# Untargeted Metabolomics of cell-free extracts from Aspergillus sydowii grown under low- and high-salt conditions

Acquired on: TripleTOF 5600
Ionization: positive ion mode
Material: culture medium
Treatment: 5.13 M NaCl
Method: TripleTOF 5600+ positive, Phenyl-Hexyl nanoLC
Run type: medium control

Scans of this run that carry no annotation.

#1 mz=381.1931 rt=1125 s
381.1899 67
363.1285 3
335.2346 8
318.3478 5
318.3260 14
317.1883 6
303.1483 3
299.0843 9
255.1557 9
237.1447 20
219.1383 17
209.1129 3
209.0455 3
202.1214 3
195.1380 100
193.1621 19
181.0913 4
177.1265 15
151.1473 17
145.0921 3
145.0578 4
145.0472 14
139.0736 4
137.0959 15
127.0385 4
125.0887 5
109.0987 5
57.0745 3

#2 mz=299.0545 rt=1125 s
299.0538 100
283.0510 23
282.0497 1
281.2407 4
281.2194 7
281.0608 3
281.0457 1
267.0255 1
263.2269 1
263.1494 1
257.2476 5
253.1845 1
245.2181 1
243.0605 4
217.1972 1
217.1528 1
211.1654 1
189.1591 2
187.0055 3
181.1263 4
181.0169 2
171.1170 1
165.1660 1
161.1294 1
155.0751 1
145.1067 1
145.0965 1
99.0418 3

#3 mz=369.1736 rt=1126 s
369.1727 100
351.2873 11
351.2516 6
351.2172 6
351.1983 10
351.1803 47
351.1531 30
333.2260 9
333.2006 22
333.1703 38
333.1382 6
324.2420 6
323.1821 57
323.1650 21
323.0668 6
295.1982 23
281.0909 10
281.0627 15
277.2127 10
259.2022 16
238.0849 14
213.1114 7
210.0945 36
193.1240 6
151.1125 10
147.0650 14
125.0980 15
105.0712 69

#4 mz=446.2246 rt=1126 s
430.0856 25
429.1976 9
429.1669 2
368.1603 2
360.0429 2
342.0204 100
341.0172 26
325.9955 3
325.9772 3
295.1099 1
281.1394 1
279.1086 1
224.0688 2
210.0199 1
208.0270 3
187.0982 1
151.0795 1
149.0488 2
148.0679 3
147.0644 7
133.0755 3
133.0581 1
129.0547 1
119.0857 7
73.0480 2
69.0365 1
60.0588 27

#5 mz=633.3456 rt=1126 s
633.3466 100
631.3167 1
597.4153 1
597.3872 2
597.3616 5
570.3593 2
570.3373 1
567.3630 1
539.3537 1
539.3287 1
445.2409 1
419.2316 19
383.2621 5
379.1949 1
356.2237 1
353.2404 2
298.2133 1
255.1596 1
242.1369 1
218.1297 1
216.1247 16
202.1027 1
182.1591 1
176.0900 1
159.0666 1
136.0506 1
123.1195 1

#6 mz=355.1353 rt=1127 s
355.1364 100
339.0457 3
337.2502 4
319.2580 1
319.2202 2
309.1870 2
284.2579 4
281.0461 3
272.8707 1
268.9763 1
266.9986 23
261.0482 1
258.1750 3
254.2071 1
227.1779 2
223.1090 2
223.0925 3
213.1548 1
201.1050 1
198.1544 2
197.0843 3
175.1536 1
175.0242 2
165.1274 1
155.0317 3
105.0695 3
93.0728 1
73.0485 5

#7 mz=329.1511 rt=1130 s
312.1859 9
311.2412 16
311.2139 43
311.1867 11
311.0720 7
297.1395 16
297.1168 54
294.2135 7
294.1845 16
293.2330 9
293.2141 50
283.1067 65
283.0309 9
283.0222 12
276.2027 16
271.2587 21
266.9949 43
258.1900 11
251.0806 100
225.0992 8
202.1121 9
197.1709 56
196.1670 20
195.1394 8
188.1704 13
181.1239 15
174.9928 16
132.0456 59

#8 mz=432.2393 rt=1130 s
387.1863 46
298.1270 40
267.1213 49
134.0789 35
133.0673 78
121.0608 23
105.0711 100
93.0719 4

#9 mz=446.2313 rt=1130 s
430.1139 2
430.0902 20
430.0614 5
429.2069 7
342.0558 2
342.0175 100
341.0123 51
325.9813 2
324.9785 6
207.0295 5
149.0565 5
148.0711 3
147.0642 11
133.0651 5
119.0850 4
115.0398 1
73.0481 4
60.0577 21

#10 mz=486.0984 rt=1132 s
386.2238 23
386.2052 92
290.0235 100
260.0103 57
247.0024 47
142.1257 28

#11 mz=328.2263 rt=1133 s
316.3200 34
315.3096 2
311.2094 2
311.1758 5
310.2643 2
310.2320 4
298.3092 4
293.2048 5
293.1783 11
287.1645 2
275.2010 26
268.8982 2
268.1992 2
265.1790 8
264.2043 2
257.1847 5
256.1722 2
231.0719 1
214.1699 2
208.1102 4
202.1167 3
199.0473 5
196.1699 100
179.1084 2
154.1249 2
113.0575 3
112.0779 3
81.0720 2

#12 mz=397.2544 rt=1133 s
379.2549 1
341.2029 3
341.1765 1
323.1869 29
285.1323 51
267.1241 100
238.0990 1
219.1738 8
205.1207 1
163.1152 2
161.0817 1
149.0589 7
107.0574 1
